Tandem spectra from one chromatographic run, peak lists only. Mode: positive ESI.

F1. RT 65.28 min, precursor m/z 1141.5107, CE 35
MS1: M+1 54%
- 704.4551   74
- 849.8286   41
- 850.4475   728
- 892.3015   41
- 904.4830   62
- 960.9354   51
- 961.5911   49
- 979.2748   1000
- 1012.2458   234
- 1066.2632   59

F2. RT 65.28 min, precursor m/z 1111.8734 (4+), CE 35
- 590.7886   34
- 591.8639   70
- 639.7673   32
- 648.4415   207
- 695.7938   72
- 704.9515   239
- 705.9081   45
- 859.3997   79
- 860.1008   56
- 1012.7812   179
- 1050.3738   64
- 1353.6707   33
- 1363.5824   146
- 1364.3461   96
- 1408.7997   100
- 1518.4736   1000
- 1519.2089   493
- 1520.0629   63

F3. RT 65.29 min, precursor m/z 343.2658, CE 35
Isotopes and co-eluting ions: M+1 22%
- 240.2166   1000
- 307.2875   38
- 325.2672   834

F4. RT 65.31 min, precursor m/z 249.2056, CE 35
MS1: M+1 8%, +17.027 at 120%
- 100.9627   64
- 115.0208   226
- 116.8848   97
- 172.9356   1000
- 174.9336   56
- 193.1235   31
- 230.9315   149

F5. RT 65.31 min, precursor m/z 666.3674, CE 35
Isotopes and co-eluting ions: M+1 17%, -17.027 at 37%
- 318.9980   129
- 325.1592   576
- 328.9560   88
- 331.2101   134
- 352.7186   228
- 400.2066   92
- 411.2209   417
- 439.0712   140
- 448.3125   143
- 460.4578   147
- 469.2806   675
- 484.2628   124
- 486.2441   512
- 499.7789   92
- 520.3535   93
- 585.4052   139
- 622.2393   124
- 631.2703   583
- 633.5195   149
- 637.8366   82
- 648.4145   1000
- 649.5792   456

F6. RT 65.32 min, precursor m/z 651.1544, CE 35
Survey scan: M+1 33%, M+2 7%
- 271.0754   1000
- 272.0963   833
- 434.1828   84
- 519.2923   365
- 520.2138   726
- 565.3367   34
- 566.1315   87
- 634.2762   35

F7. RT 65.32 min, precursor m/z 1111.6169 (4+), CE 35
- 630.4634   84
- 639.3931   64
- 648.3806   407
- 695.8752   102
- 704.8282   385
- 705.4543   145
- 750.5617   58
- 859.3873   119
- 988.5107   50
- 1012.6781   238
- 1036.1836   50
- 1050.3379   53
- 1092.8057   54
- 1295.5374   56
- 1363.9941   296
- 1408.4357   95
- 1518.2710   1000
- 1518.9155   713
- 1519.8772   50
- 1574.5013   62
- 1575.2037   161
- 1576.1633   56

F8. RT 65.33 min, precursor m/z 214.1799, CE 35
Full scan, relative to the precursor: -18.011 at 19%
- 94.9464   44
- 99.0398   35
- 161.0350   458
- 179.1003   777
- 196.2341   490
- 197.1034   1000

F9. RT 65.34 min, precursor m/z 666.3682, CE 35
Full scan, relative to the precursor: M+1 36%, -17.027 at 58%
- 215.2380   77
- 232.9370   219
- 252.9270   80
- 307.0445   148
- 325.2985   469
- 352.2401   116
- 378.2452   77
- 402.7347   128
- 451.2188   76
- 453.4431   126
- 469.2461   1000
- 486.6992   348
- 562.1215   115
- 576.0271   201
- 581.4012   113
- 583.4354   87
- 609.5897   139
- 631.2209   707
- 634.4233   122
- 643.9963   159
- 648.2436   940
- 649.3082   465

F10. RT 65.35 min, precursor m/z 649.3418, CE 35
- 345.1484   116
- 415.2289   196
- 425.1700   221
- 435.2643   121
- 456.0475   120
- 466.4129   158
- 501.6667   121
- 517.4682   250
- 519.2789   202
- 560.9062   407
- 562.6119   126
- 569.1726   200
- 570.9394   371
- 585.5320   116
- 586.3438   266
- 602.8600   412
- 603.4656   156
- 605.2573   310
- 607.2760   162
- 612.8080   185
- 618.4162   132
- 631.2299   1000

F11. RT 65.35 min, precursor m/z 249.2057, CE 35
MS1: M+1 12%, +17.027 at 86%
- 100.9182   80
- 114.8636   293
- 116.8838   94
- 172.9601   1000
- 174.9557   54
- 203.1783   30
- 231.0394   99

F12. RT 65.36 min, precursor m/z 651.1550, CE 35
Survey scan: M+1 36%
- 271.1133   1000
- 272.1210   848
- 404.2712   38
- 433.4951   49
- 434.1202   57
- 476.2726   65
- 519.2585   321
- 520.1898   919
- 566.1671   85
- 608.0526   33
- 634.4122   52

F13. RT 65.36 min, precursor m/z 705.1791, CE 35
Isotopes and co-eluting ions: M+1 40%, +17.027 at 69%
- 249.0153   221
- 269.1557   198
- 382.2224   136
- 439.2762   164
- 495.3467   178
- 501.1951   178
- 512.9605   129
- 529.3857   150
- 531.5997   123
- 540.3236   207
- 566.3267   309
- 568.5889   283
- 595.3532   149
- 634.8223   143
- 639.7595   312
- 645.4935   129
- 650.0359   136
- 660.0197   170
- 669.7894   121
- 672.3052   296
- 687.8553   1000
- 688.6048   175

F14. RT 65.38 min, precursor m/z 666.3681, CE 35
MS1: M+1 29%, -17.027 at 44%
- 233.1486   246
- 246.0899   78
- 309.3359   79
- 317.3531   91
- 325.1995   1000
- 342.1472   95
- 393.1367   83
- 433.2434   149
- 443.3875   93
- 451.1216   150
- 469.3903   806
- 485.8846   152
- 487.2302   99
- 500.0005   69
- 503.4163   84
- 520.4890   70
- 604.5250   73
- 606.1339   71
- 619.0289   120
- 631.1212   924
- 648.1954   803
- 648.9196   687

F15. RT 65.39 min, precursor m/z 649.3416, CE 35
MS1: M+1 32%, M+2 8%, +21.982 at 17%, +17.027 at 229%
- 271.1299   1000
- 283.2128   111
- 285.1277   142
- 300.9008   141
- 311.8815   229
- 324.9983   177
- 377.1911   181
- 399.2258   139
- 464.8006   146
- 487.4693   407
- 502.9194   129
- 517.1230   227
- 519.5607   169
- 528.0264   138
- 563.0699   398
- 571.4464   147
- 603.1406   346
- 613.3517   276
- 617.0931   247
- 631.4357   878
- 634.2015   351
- 639.7442   231

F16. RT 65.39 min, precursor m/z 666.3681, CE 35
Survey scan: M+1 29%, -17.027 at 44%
- 227.1885   96
- 287.1217   1000
- 325.1725   211
- 326.2759   349
- 408.9897   142
- 455.2160   175
- 457.9824   106
- 470.2632   195
- 487.3718   137
- 519.2713   119
- 535.1301   907
- 563.2801   123
- 569.4162   96
- 576.6975   176
- 585.9415   226
- 607.5952   128
- 614.8834   125
- 631.1678   171
- 632.1548   258
- 649.0605   806
- 649.7885   101
- 651.8013   161

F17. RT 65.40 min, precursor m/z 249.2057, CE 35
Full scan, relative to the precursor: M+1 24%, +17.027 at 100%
- 100.9197   53
- 114.8654   326
- 172.9618   1000
- 175.0251   91
- 231.0289   125

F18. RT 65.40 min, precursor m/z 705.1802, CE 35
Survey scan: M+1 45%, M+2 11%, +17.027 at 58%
- 326.1619   240
- 327.3355   211
- 337.3266   251
- 413.4819   474
- 421.9368   250
- 427.2407   251
- 431.3624   221
- 452.3074   209
- 499.5309   209
- 527.6000   288
- 571.2704   309
- 572.8718   201
- 576.1955   220
- 582.4268   202
- 618.7012   259
- 623.3611   465
- 643.0837   369
- 646.5001   231
- 647.5366   293
- 675.4058   271
- 687.2603   424
- 688.1515   1000

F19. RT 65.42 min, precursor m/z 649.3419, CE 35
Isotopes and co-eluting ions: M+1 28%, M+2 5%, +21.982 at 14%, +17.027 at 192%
- 255.0541   167
- 271.1545   1000
- 307.1204   109
- 341.0667   116
- 365.0429   143
- 401.1649   358
- 477.3898   218
- 483.5311   195
- 498.9705   111
- 526.3712   116
- 563.8643   116
- 566.2202   164
- 574.8626   183
- 587.4241   122
- 602.9532   155
- 605.1923   452
- 612.9390   275
- 614.5422   188
- 616.4226   122
- 617.1080   405
- 621.3181   111
- 631.1962   746

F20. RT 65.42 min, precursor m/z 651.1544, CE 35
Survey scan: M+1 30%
- 271.0681   1000
- 272.0576   865
- 433.1092   39
- 434.1205   57
- 519.0907   250
- 520.0508   835
- 565.1520   32
- 566.0864   72

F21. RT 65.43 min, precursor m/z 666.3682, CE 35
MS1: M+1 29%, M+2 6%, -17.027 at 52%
- 271.0524   491
- 287.1112   883
- 295.2308   140
- 301.0347   128
- 325.7986   261
- 335.8229   94
- 387.2042   135
- 399.3225   91
- 427.3301   87
- 439.3234   88
- 470.3275   444
- 487.4376   280
- 500.8978   115
- 516.8964   99
- 535.2256   1000
- 575.3317   77
- 577.1564   162
- 597.5793   89
- 631.0766   254
- 631.8960   519
- 648.7514   451
- 649.4865   698

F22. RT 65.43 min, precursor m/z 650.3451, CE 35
- 218.1393   98
- 241.2261   94
- 271.0642   481
- 360.1941   76
- 392.3215   163
- 394.2693   139
- 421.4644   179
- 496.2524   122
- 515.4724   87
- 518.1166   208
- 519.2081   436
- 523.1975   104
- 558.4023   129
- 563.2352   163
- 567.3526   139
- 572.4935   120
- 584.2957   261
- 597.3954   214
- 600.5185   163
- 618.5107   95
- 632.2847   1000
- 633.1846   150

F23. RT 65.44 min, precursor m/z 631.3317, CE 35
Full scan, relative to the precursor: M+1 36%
- 213.1414   124
- 215.2055   309
- 229.2357   142
- 233.2008   230
- 239.1865   141
- 267.2214   115
- 271.3300   166
- 277.1672   146
- 287.2161   120
- 299.2052   137
- 307.3123   734
- 323.2820   221
- 341.3469   506
- 349.2940   306
- 391.2802   244
- 397.3281   201
- 403.2881   247
- 415.2944   1000
- 433.2342   826
- 451.2982   812
- 469.3723   263
- 613.1715   493

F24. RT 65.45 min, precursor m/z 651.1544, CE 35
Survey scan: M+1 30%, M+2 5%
- 271.0732   1000
- 433.0534   53
- 519.1512   562
- 565.1656   46

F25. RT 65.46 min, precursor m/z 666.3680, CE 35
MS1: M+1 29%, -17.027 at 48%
- 287.1912   472
- 308.2396   195
- 324.8367   236
- 326.3886   271
- 369.4109   201
- 403.2519   128
- 433.1335   249
- 469.9468   389
- 470.5620   454
- 473.1449   131
- 474.9634   157
- 476.9259   128
- 477.7098   173
- 495.1953   192
- 504.0955   184
- 529.4050   141
- 535.0060   561
- 567.4027   208
- 579.3356   166
- 632.3040   229
- 649.2435   1000
- 649.9216   687

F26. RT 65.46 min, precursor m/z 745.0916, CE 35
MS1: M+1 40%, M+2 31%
- 673.8638   53
- 704.0688   1000
- 721.3198   172
- 722.0204   40

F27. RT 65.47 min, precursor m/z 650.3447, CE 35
- 271.1357   541
- 351.0037   129
- 467.7850   108
- 509.4305   660
- 518.4532   96
- 519.0613   106
- 540.2225   89
- 552.8237   126
- 559.0336   124
- 564.9373   245
- 575.9710   88
- 579.4836   90
- 584.0786   320
- 590.0444   388
- 597.5136   104
- 604.0543   197
- 606.4882   144
- 615.0601   104
- 620.5363   450
- 632.0944   1000
- 632.7252   199
- 639.4625   108

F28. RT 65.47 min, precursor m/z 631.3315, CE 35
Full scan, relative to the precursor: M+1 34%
- 215.1491   183
- 223.1508   106
- 233.2089   291
- 249.1672   145
- 253.1834   189
- 257.2238   125
- 299.2770   98
- 323.3079   153
- 337.2624   116
- 341.2530   212
- 349.1002   248
- 359.3121   241
- 377.3824   140
- 391.3265   191
- 397.4550   193
- 403.2797   115
- 415.3672   1000
- 433.1860   893
- 451.3249   896
- 469.2527   263
- 595.2011   164
- 613.3025   297

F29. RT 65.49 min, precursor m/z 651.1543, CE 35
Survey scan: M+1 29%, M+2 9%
- 271.1324   1000
- 433.1151   52
- 475.1986   40
- 519.0715   589
- 565.2020   56

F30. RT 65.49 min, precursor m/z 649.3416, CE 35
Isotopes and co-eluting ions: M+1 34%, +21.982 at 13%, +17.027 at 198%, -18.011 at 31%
- 211.0140   256
- 237.0674   150
- 246.1145   177
- 271.1775   295
- 272.0884   149
- 430.3839   206
- 453.2087   277
- 486.2964   154
- 509.3763   178
- 518.0127   243
- 519.2363   237
- 525.1683   229
- 565.0620   151
- 580.0696   284
- 588.5579   154
- 590.2969   160
- 591.8808   437
- 614.1511   321
- 618.3246   375
- 630.1757   184
- 632.1478   1000
- 634.4420   375

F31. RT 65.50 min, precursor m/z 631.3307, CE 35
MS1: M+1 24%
- 215.2603   145
- 221.0669   93
- 233.2001   162
- 251.2869   69
- 275.2563   74
- 287.2051   80
- 289.1674   72
- 299.2100   76
- 305.3005   140
- 307.2195   451
- 313.2756   116
- 341.2115   248
- 349.1896   114
- 359.3344   121
- 391.1957   98
- 397.3080   123
- 403.3724   133
- 415.2495   704
- 433.2435   375
- 451.3120   1000
- 469.3456   186
- 613.3127   268

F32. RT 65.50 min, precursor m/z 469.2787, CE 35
- 159.0623   127
- 173.0697   154
- 187.1376   108
- 213.1206   94
- 215.2412   369
- 227.2355   72
- 231.0659   88
- 233.1747   366
- 239.1853   83
- 253.2982   88
- 257.1824   80
- 295.3369   75
- 299.2480   81
- 305.1921   121
- 307.2655   1000
- 323.2416   278
- 341.2574   212
- 349.2174   81
- 377.3700   131
- 415.3095   549
- 433.3286   433
- 451.2618   623

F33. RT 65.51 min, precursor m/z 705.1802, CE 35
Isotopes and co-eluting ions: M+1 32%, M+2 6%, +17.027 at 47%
- 242.7669   173
- 283.0437   172
- 284.9154   295
- 311.1579   185
- 364.2283   313
- 397.3378   181
- 399.1894   687
- 425.0469   208
- 445.3201   175
- 529.5368   443
- 537.7636   181
- 540.7949   218
- 542.5011   422
- 556.9474   432
- 613.6971   347
- 622.0840   181
- 623.1450   398
- 659.2224   764
- 673.1138   190
- 682.8130   181
- 687.3047   1000
- 688.8381   508

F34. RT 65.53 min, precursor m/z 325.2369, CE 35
- 134.9959   55
- 149.1091   42
- 205.2452   43
- 215.1778   381
- 233.1288   861
- 235.1408   42
- 251.2444   79
- 267.0479   41
- 268.1373   536
- 269.2729   1000
- 289.2407   49
- 307.1933   581

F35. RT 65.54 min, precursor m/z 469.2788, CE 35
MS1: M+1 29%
- 156.9185   103
- 173.0571   97
- 201.0374   79
- 213.1179   96
- 215.1554   392
- 225.1482   80
- 229.2317   93
- 231.0944   79
- 233.1287   274
- 238.9994   106
- 251.0981   115
- 257.2598   80
- 287.1302   99
- 305.3305   79
- 307.3036   1000
- 323.2866   250
- 341.3618   153
- 377.3176   174
- 397.4244   77
- 415.4356   536
- 433.2346   230
- 451.2130   641

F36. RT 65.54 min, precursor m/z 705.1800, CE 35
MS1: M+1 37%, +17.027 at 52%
- 295.9133   361
- 310.2996   525
- 384.3380   411
- 425.4075   339
- 493.2459   435
- 517.0700   279
- 524.2259   426
- 529.1140   231
- 542.7670   420
- 544.4082   431
- 554.9919   427
- 561.4614   301
- 567.2291   318
- 583.0314   302
- 638.2728   261
- 638.9191   709
- 648.3206   1000
- 651.1011   443
- 660.9536   745
- 669.2722   633
- 686.2773   361
- 687.2825   835

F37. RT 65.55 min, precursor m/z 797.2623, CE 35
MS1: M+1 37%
- 271.0966   1000
- 313.2699   54
- 359.2568   44
- 565.2834   34
- 621.2630   76
- 647.2548   79
- 664.6262   34
- 665.2267   219
- 753.2948   84

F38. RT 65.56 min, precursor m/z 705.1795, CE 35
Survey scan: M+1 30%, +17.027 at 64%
- 239.1638   172
- 371.0748   234
- 372.0457   276
- 379.4070   326
- 435.2699   262
- 465.2987   214
- 507.4813   530
- 518.0891   186
- 542.2994   342
- 543.3233   350
- 557.1890   255
- 558.1678   310
- 570.2988   491
- 573.1724   702
- 581.4278   186
- 623.3516   460
- 624.2031   392
- 630.4421   250
- 641.0516   282
- 648.5015   1000
- 686.2974   478
- 687.3779   812

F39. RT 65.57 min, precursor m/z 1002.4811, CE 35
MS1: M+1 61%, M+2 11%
- 675.3954   44
- 693.4448   472
- 822.2913   196
- 840.3484   1000
- 855.1621   69
- 984.3783   37

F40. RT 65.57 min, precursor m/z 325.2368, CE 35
- 149.0254   44
- 205.0118   36
- 215.1883   275
- 233.2066   575
- 251.2409   44
- 267.0516   55
- 268.1267   435
- 269.1641   1000
- 289.1329   32
- 307.3058   498

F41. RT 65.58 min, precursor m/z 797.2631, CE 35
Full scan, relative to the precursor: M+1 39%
- 233.2081   33
- 271.1346   1000
- 279.1776   31
- 313.2103   64
- 621.3092   31
- 647.2693   70
- 665.2253   395
- 752.7449   36
- 753.3573   36
- 778.7360   34
- 779.4404   37

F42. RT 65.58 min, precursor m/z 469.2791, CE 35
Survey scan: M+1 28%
- 173.1048   106
- 197.0001   70
- 213.1109   105
- 215.0959   367
- 223.1867   73
- 233.2481   193
- 237.2057   112
- 251.3168   98
- 257.1967   103
- 275.1255   87
- 287.2470   94
- 307.3338   1000
- 323.2991   122
- 335.2892   69
- 337.1741   101
- 349.1490   81
- 359.1761   98
- 395.2504   78
- 397.3280   73
- 415.3077   360
- 433.1762   275
- 451.3466   767

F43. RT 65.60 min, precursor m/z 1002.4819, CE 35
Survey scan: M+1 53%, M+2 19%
- 675.1643   31
- 693.3969   447
- 765.4169   30
- 804.5110   33
- 822.2653   146
- 840.3043   1000
- 855.2356   78
- 984.3958   52

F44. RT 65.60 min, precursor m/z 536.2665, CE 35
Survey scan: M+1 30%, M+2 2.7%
- 354.2023   42
- 355.2211   135
- 372.2348   615
- 373.2268   1000
- 519.2111   103

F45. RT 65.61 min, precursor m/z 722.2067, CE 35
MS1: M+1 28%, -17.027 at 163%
- 209.1895   197
- 239.9856   215
- 270.8154   198
- 299.1777   216
- 337.1590   183
- 346.3792   172
- 369.1105   242
- 427.3917   156
- 437.9020   258
- 491.4302   257
- 515.2662   316
- 520.2025   199
- 538.4307   249
- 544.2130   198
- 564.1918   451
- 589.5211   148
- 613.6141   155
- 656.2099   595
- 690.1151   661
- 703.7187   469
- 704.4721   1000
- 705.2343   650

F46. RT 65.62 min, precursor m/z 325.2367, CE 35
- 135.0887   38
- 215.1435   237
- 233.0983   448
- 251.1959   35
- 268.0007   394
- 269.1507   1000
- 289.3307   34
- 307.2684   346

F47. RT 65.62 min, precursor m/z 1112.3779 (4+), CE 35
- 526.9075   67
- 639.5760   40
- 648.4863   149
- 705.0310   263
- 859.6470   76
- 1012.3472   40
- 1012.9683   186
- 1013.6372   40
- 1045.3267   32
- 1187.7500   32
- 1363.7291   68
- 1364.6124   107
- 1408.7893   75
- 1409.6219   39
- 1518.6207   1000
- 1519.4203   138
- 1551.2014   31
- 1574.7440   57
- 1575.4344   65
- 1576.0436   38

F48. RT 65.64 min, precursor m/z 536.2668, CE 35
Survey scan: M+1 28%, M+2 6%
- 354.2247   90
- 372.1877   1000
- 390.3318   38
- 518.1951   36

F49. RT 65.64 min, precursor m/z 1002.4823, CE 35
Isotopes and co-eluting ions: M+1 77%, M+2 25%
- 675.3917   50
- 693.4254   422
- 822.4166   191
- 840.3204   1000
- 855.3247   76
- 984.2412   38

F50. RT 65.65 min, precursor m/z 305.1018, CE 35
- 203.0177   1000

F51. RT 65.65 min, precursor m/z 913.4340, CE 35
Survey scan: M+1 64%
- 630.3837   69
- 662.6270   95
- 733.3253   93
- 751.2645   1000
- 775.4307   35
- 859.4709   41
- 877.4128   56
- 895.1944   35

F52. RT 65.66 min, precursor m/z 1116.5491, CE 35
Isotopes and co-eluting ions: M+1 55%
- 703.4805   74
- 792.3452   689
- 816.3019   48
- 900.4982   60
- 918.5105   95
- 954.2994   1000
- 1080.3767   58

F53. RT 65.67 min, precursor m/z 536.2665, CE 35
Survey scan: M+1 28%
- 354.2448   83
- 372.2153   1000
- 390.2418   46

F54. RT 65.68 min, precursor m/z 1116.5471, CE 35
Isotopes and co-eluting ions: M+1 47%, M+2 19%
- 703.3755   48
- 792.4050   637
- 816.3572   31
- 834.0927   32
- 900.3860   47
- 918.4465   58
- 936.4242   37
- 954.3732   1000
- 1080.5186   70

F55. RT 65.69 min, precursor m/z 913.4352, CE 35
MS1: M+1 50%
- 630.3489   40
- 662.3799   113
- 733.4292   106
- 751.2827   1000
- 859.4036   49
- 877.5071   36

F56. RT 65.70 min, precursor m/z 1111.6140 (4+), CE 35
- 526.0477   37
- 591.8416   34
- 639.6005   50
- 648.3529   158
- 704.8262   361
- 705.4979   93
- 755.2271   36
- 859.6603   52
- 1012.3763   160
- 1013.4358   80
- 1363.9496   139
- 1408.7101   110
- 1518.5070   1000
- 1519.3501   446
- 1550.7247   36

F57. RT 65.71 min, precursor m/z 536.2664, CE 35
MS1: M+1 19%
- 354.2395   88
- 372.2440   1000
- 390.2339   36
- 518.2131   46

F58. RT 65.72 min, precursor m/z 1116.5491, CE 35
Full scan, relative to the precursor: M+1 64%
- 703.4830   68
- 774.5089   34
- 792.3460   662
- 816.2836   37
- 918.4423   60
- 936.4021   49
- 954.2639   1000
- 1080.3452   70

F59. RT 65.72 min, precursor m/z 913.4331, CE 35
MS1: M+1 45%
- 630.2883   43
- 662.4385   121
- 733.3329   68
- 751.2516   1000

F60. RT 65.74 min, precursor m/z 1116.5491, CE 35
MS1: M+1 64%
- 704.5927   54
- 774.9943   33
- 792.3433   264
- 793.3774   737
- 817.1797   60
- 835.0706   41
- 901.2247   57
- 919.5522   69
- 937.3652   31
- 954.7205   473
- 955.4796   1000
- 1081.4646   70

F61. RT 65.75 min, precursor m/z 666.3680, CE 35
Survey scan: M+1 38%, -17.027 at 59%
- 365.1786   144
- 389.3538   137
- 411.1805   130
- 417.3277   210
- 444.0666   184
- 451.8846   179
- 469.2548   616
- 477.4728   137
- 484.4454   151
- 486.1974   150
- 491.8300   223
- 519.2789   165
- 520.3482   109
- 539.2618   145
- 564.6438   116
- 577.3540   306
- 587.9969   166
- 601.7266   157
- 608.4039   256
- 634.2171   136
- 648.0262   1000
- 648.8503   101

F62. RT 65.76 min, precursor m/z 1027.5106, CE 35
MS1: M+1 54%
- 590.4946   160
- 736.3947   773
- 778.4654   40
- 790.3480   45
- 847.5120   62
- 865.2942   1000
- 898.3550   434
- 952.4885   37

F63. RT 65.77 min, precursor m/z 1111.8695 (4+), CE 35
- 560.6406   31
- 648.5200   86
- 696.0237   37
- 704.7808   178
- 705.4772   32
- 753.5485   42
- 859.5726   42
- 1012.6357   89
- 1408.8231   61
- 1413.5031   39
- 1469.9944   41
- 1518.5297   1000
- 1574.7965   70

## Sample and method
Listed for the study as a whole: Petroselinum crispum, blank sample
MS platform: LTQ-FT (Thermo Fisher Scientific)
Run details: cultivar: Paramount; tissue: shoot; treatment: greenhouse grown
Data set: LC-MS analysis of parsley
